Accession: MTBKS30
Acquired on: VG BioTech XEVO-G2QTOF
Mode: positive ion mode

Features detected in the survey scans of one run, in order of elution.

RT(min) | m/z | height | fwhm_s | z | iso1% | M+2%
9.26 | 121.063 | 1.5e2 | 2 | - | - | -
9.27 | 327.072 | 1.6e2 | 1 | - | - | -
9.27 | 148.061 | 1.4e2 | 4 | - | - | -
9.27 | 153.125 | 1.2e2 | 2 | - | - | -
9.27 | 158.965 | 2.0e2 | 1 | - | - | -
9.27 | 190.958 | 1.9e2 | 7 | - | - | -
9.28 | 102.033 | 1.5e2 | 2 | - | - | -
9.29 | 110.020 | 2.0e2 | 3 | - | - | -
9.29 | 171.146 | 1.2e2 | 6 | - | - | -
9.29 | 176.096 | 1.2e2 | 3 | - | - | -
9.29 | 281.238 | 2.4e2 | 2 | - | - | -
9.29 | 279.228 | 1.9e2 | 6 | - | - | -
9.29 | 611.159 | 1.3e2 | 3 | - | - | -
9.29 | 163.042 | 1.2e2 | 4 | - | - | -
9.30 | 255.230 | 1.6e2 | 4 | - | - | -
9.31 | 520.343 | 4.1e2 | 3 | - | - | -
9.31 | 140.994 | 1.8e2 | 4 | - | - | -
9.31 | 147.931 | 1.8e2 | 4 | - | - | -
9.34 | 110.018 | 3.4e2 | 3 | - | - | -
9.34 | 113.014 | 2.0e2 | 4 | - | - | -
9.34 | 94.043 | 1.9e2 | 3 | - | - | -
9.34 | 297.241 | 1.5e2 | 5 | - | - | -
9.34 | 109.522 | 1.4e2 | 4 | - | - | -
9.34 | 326.373 | 1.2e2 | 4 | - | - | -
9.34 | 94.047 | 1.6e2 | 3 | - | - | -
9.34 | 149.934 | 1.2e2 | 4 | - | - | -
9.35 | 149.928 | 1.6e2 | 3 | - | - | -
9.36 | 186.983 | 2.6e2 | 3 | - | - | -
9.36 | 141.981 | 1.7e2 | 5 | - | - | -
9.36 | 91.506 | 1.7e2 | 1 | - | - | -
9.36 | 182.960 | 1.5e2 | 2 | - | - | -
9.36 | 131.534 | 2.1e2 | 3 | - | - | -
9.36 | 353.272 | 2.0e2 | 2 | - | - | -
9.36 | 151.035 | 1.5e2 | 2 | - | - | -
9.37 | 91.504 | 3.0e2 | 2 | - | - | -
9.37 | 255.234 | 1.4e2 | 3 | - | - | -
9.37 | 267.171 | 1.5e2 | 1 | - | - | -
9.38 | 158.958 | 2.1e2 | 3 | - | - | -
9.38 | 188.960 | 1.8e2 | 5 | - | - | -
9.38 | 163.041 | 2.5e2 | 1 | - | - | -
9.38 | 114.015 | 1.3e2 | 3 | - | - | -
9.39 | 381.076 | 1.8e2 | 1 | - | - | -
9.39 | 110.020 | 1.5e2 | 2 | - | - | -
9.39 | 148.059 | 1.4e2 | 2 | - | - | -
9.39 | 284.911 | 1.2e2 | 2 | - | - | -
9.40 | 279.231 | 1.8e2 | 4 | - | - | -
9.40 | 186.988 | 1.2e2 | 2 | - | - | -
9.41 | 139.987 | 4.2e2 | 10 | - | - | -
9.41 | 140.995 | 1.7e2 | 2 | - | - | -
9.41 | 102.031 | 1.6e2 | 2 | - | - | -
9.41 | 112.517 | 3.1e2 | 1 | - | - | -
9.41 | 130.054 | 1.2e2 | 2 | - | - | -
9.42 | 186.980 | 2.5e2 | 2 | - | - | -
9.42 | 128.106 | 1.9e2 | 4 | - | - | -
9.42 | 356.158 | 1.6e2 | 2 | - | - | -
9.42 | 297.241 | 1.5e2 | 1 | - | - | -
9.42 | 188.953 | 1.5e2 | 2 | - | - | -
9.42 | 611.166 | 1.4e2 | 1 | - | - | -
9.42 | 195.994 | 1.3e2 | 2 | - | - | -
9.42 | 313.239 | 1.2e2 | 1 | - | - | -
9.43 | 91.499 | 1.3e2 | 2 | - | - | -
9.43 | 313.276 | 1.7e2 | 2 | - | - | -
9.43 | 165.985 | 1.5e2 | 2 | - | - | -
9.43 | 142.128 | 1.3e2 | 1 | - | - | -
9.43 | 449.110 | 1.2e2 | 1 | - | - | -
9.43 | 148.057 | 1.3e2 | 2 | - | - | -
9.44 | 188.957 | 2.1e2 | 2 | - | - | -
9.45 | 195.997 | 1.2e2 | 1 | - | - | -
9.45 | 140.999 | 1.6e2 | 2 | - | - | -
9.45 | 139.990 | 3.5e2 | 4 | - | - | -
9.45 | 279.231 | 2.0e2 | 6 | - | - | -
9.45 | 223.991 | 2.0e2 | 2 | - | - | -
9.45 | 91.507 | 1.6e2 | 2 | - | - | -
9.45 | 171.147 | 1.2e2 | 2 | - | - | -
9.46 | 163.039 | 2.3e2 | 2 | - | - | -
9.46 | 111.521 | 4.7e2 | 5 | - | - | -
9.46 | 255.230 | 2.2e2 | 6 | - | - | -
9.46 | 132.529 | 1.3e2 | 1 | - | - | -
9.47 | 130.048 | 2.1e2 | 3 | - | - | -
9.47 | 131.532 | 1.5e2 | 4 | - | - | -
9.47 | 182.962 | 1.3e2 | 2 | - | - | -
9.47 | 101.071 | 1.3e2 | 5 | - | - | -
9.47 | 356.162 | 1.1e2 | 3 | - | - | -
9.47 | 184.985 | 7.0e2 | 25 | - | - | -
9.47 | 140.994 | 1.6e2 | 3 | - | - | -
9.47 | 147.930 | 1.5e2 | 3 | - | - | -
9.48 | 128.108 | 1.6e2 | 2 | - | - | -
9.48 | 102.033 | 1.3e2 | 1 | - | - | -
9.48 | 163.043 | 1.2e2 | 2 | - | - | -
9.48 | 91.502 | 2.1e2 | 4 | - | - | -
9.48 | 160.096 | 1.2e2 | 6 | - | - | -
9.49 | 131.535 | 1.9e2 | 2 | - | - | -
9.51 | 190.955 | 2.2e2 | 4 | - | - | -
9.51 | 158.958 | 1.7e2 | 2 | - | - | -
9.52 | 279.240 | 1.5e2 | 4 | - | - | -
9.52 | 186.979 | 2.7e2 | 7 | - | - | -
9.52 | 281.244 | 2.1e2 | 3 | - | - | -
9.52 | 110.020 | 2.5e2 | 4 | - | - | -
9.52 | 131.532 | 1.9e2 | 3 | - | - | -
9.52 | 99.512 | 1.2e2 | 4 | - | - | -
9.53 | 190.959 | 3.1e2 | 4 | - | - | -
9.53 | 169.086 | 2.9e2 | 6 | - | - | -
9.54 | 151.033 | 1.2e2 | 3 | - | - | -
9.54 | 131.535 | 1.2e2 | 2 | - | - | -
9.55 | 281.250 | 1.7e2 | 1 | - | - | -
9.55 | 163.040 | 1.3e2 | 1 | - | - | -
9.55 | 130.052 | 1.9e2 | 2 | - | - | -
9.55 | 279.227 | 2.4e2 | 2 | - | - | -
9.56 | 142.987 | 1.2e2 | 1 | - | - | -
9.56 | 91.504 | 2.6e2 | 7 | - | - | -
9.56 | 148.059 | 2.2e2 | 2 | - | - | -
9.56 | 182.960 | 1.5e2 | 2 | - | - | -
9.57 | 130.048 | 2.0e2 | 4 | - | - | -
9.57 | 223.986 | 1.8e2 | 4 | - | - | -
9.57 | 176.090 | 1.5e2 | 3 | - | - | -
9.57 | 112.518 | 4.7e2 | 2 | - | - | -
9.57 | 142.122 | 3.9e2 | 3 | - | - | -
9.57 | 94.045 | 2.5e2 | 2 | - | - | -
9.57 | 114.017 | 1.3e2 | 4 | - | - | -
9.58 | 139.987 | 4.1e2 | 10 | - | - | -
9.58 | 131.533 | 2.8e2 | 1 | - | - | -
9.58 | 279.231 | 2.5e2 | 2 | - | - | -
9.59 | 354.404 | 3.1e2 | 2 | 1 | 27 | -
9.59 | 141.984 | 1.9e2 | 5 | - | - | -
9.59 | 297.241 | 1.6e2 | 2 | - | - | -
9.59 | 283.266 | 1.2e2 | 2 | - | - | -
9.59 | 90.500 | 2.0e2 | 2 | - | - | -
9.61 | 182.963 | 1.2e2 | 2 | - | - | -
9.62 | 113.016 | 3.1e2 | 3 | - | - | -
9.62 | 186.978 | 2.9e2 | 3 | - | - | -
9.62 | 148.059 | 1.8e2 | 3 | - | - | -
9.62 | 153.124 | 1.6e2 | 1 | - | - | -
9.63 | 355.413 | 1.2e2 | 1 | - | - | -
9.63 | 91.502 | 2.0e2 | 2 | - | - | -
9.63 | 149.930 | 1.6e2 | 1 | - | - | -
9.64 | 281.241 | 1.2e2 | 4 | - | - | -
9.65 | 148.062 | 1.7e2 | 5 | - | - | -
9.65 | 188.960 | 1.6e2 | 3 | - | - | -
9.65 | 255.225 | 2.1e2 | 4 | - | - | -
9.66 | 251.138 | 1.8e2 | 4 | - | - | -
9.66 | 381.074 | 1.5e2 | 3 | - | - | -
9.66 | 160.097 | 1.3e2 | 6 | - | - | -
9.69 | 186.981 | 3.2e2 | 7 | - | - | -
9.69 | 186.986 | 2.3e2 | 3 | - | - | -
9.69 | 163.042 | 2.2e2 | 2 | - | - | -
9.69 | 284.914 | 1.4e2 | 4 | - | - | -
9.69 | 482.336 | 1.4e2 | 5 | - | - | -
9.69 | 101.071 | 1.2e2 | 1 | - | - | -
9.70 | 158.958 | 1.4e2 | 4 | - | - | -
9.71 | 163.037 | 2.2e2 | 1 | - | - | -
9.71 | 190.957 | 1.8e2 | 2 | - | - | -
9.71 | 223.986 | 2.4e2 | 7 | - | - | -
9.71 | 255.233 | 2.4e2 | 8 | - | - | -
9.72 | 279.231 | 2.2e2 | 7 | - | - | -
9.72 | 156.992 | 1.2e2 | 5 | - | - | -
9.72 | 141.979 | 1.2e2 | 3 | - | - | -
9.73 | 169.086 | 2.3e2 | 2 | - | - | -
9.73 | 91.502 | 1.8e2 | 3 | - | - | -
9.74 | 90.508 | 4.1e2 | 3 | - | - | -
9.74 | 110.018 | 1.2e2 | 2 | - | - | -
9.74 | 160.095 | 1.2e2 | 1 | - | - | -
9.74 | 130.051 | 2.2e2 | 3 | - | - | -
9.74 | 281.247 | 1.8e2 | 3 | - | - | -
9.75 | 121.065 | 1.3e2 | 1 | - | - | -
9.75 | 149.929 | 1.7e2 | 3 | - | - | -
9.75 | 595.175 | 1.2e2 | 1 | - | - | -
9.75 | 147.931 | 2.0e2 | 5 | - | - | -
9.75 | 182.960 | 1.5e2 | 2 | - | - | -
9.75 | 381.075 | 1.4e2 | 3 | - | - | -
9.76 | 176.089 | 1.8e2 | 3 | - | - | -
9.77 | 132.532 | 1.2e2 | 2 | - | - | -
9.77 | 140.997 | 2.4e2 | 1 | - | - | -
9.77 | 163.040 | 1.4e2 | 2 | - | - | -
9.77 | 454.289 | 1.2e2 | 2 | - | - | -
9.78 | 182.957 | 1.9e2 | 3 | - | - | -
9.78 | 121.066 | 1.4e2 | 3 | - | - | -
9.78 | 227.199 | 1.2e2 | 3 | - | - | -
9.79 | 131.533 | 2.3e2 | 6 | - | - | -
9.79 | 140.992 | 2.1e2 | 2 | - | - | -
9.79 | 94.044 | 1.9e2 | 2 | - | - | -
9.79 | 158.961 | 1.8e2 | 3 | - | - | -
9.79 | 91.503 | 2.5e2 | 9 | - | - | -
9.79 | 284.909 | 2.2e2 | 1 | - | - | -
9.80 | 169.086 | 1.7e2 | 2 | - | - | -
9.80 | 195.991 | 1.6e2 | 5 | - | - | -
9.81 | 151.035 | 1.9e2 | 5 | - | - | -
9.81 | 142.119 | 2.8e2 | 3 | - | - | -
9.81 | 128.106 | 1.3e2 | 1 | - | - | -
9.81 | 255.227 | 3.1e2 | 2 | - | - | -
9.81 | 284.916 | 2.0e2 | 3 | - | - | -
9.81 | 147.926 | 1.4e2 | 2 | - | - | -
9.81 | 335.192 | 1.2e2 | 2 | - | - | -
9.82 | 111.525 | 2.4e2 | 1 | - | - | -
9.82 | 148.059 | 2.0e2 | 5 | - | - | -
9.82 | 496.350 | 1.7e2 | 1 | - | - | -
9.82 | 91.507 | 1.7e2 | 1 | - | - | -
9.82 | 182.962 | 1.4e2 | 5 | - | - | -
9.82 | 143.959 | 1.4e2 | 1 | - | - | -
9.82 | 140.988 | 1.4e2 | 1 | - | - | -
9.83 | 279.233 | 2.7e2 | 5 | - | - | -
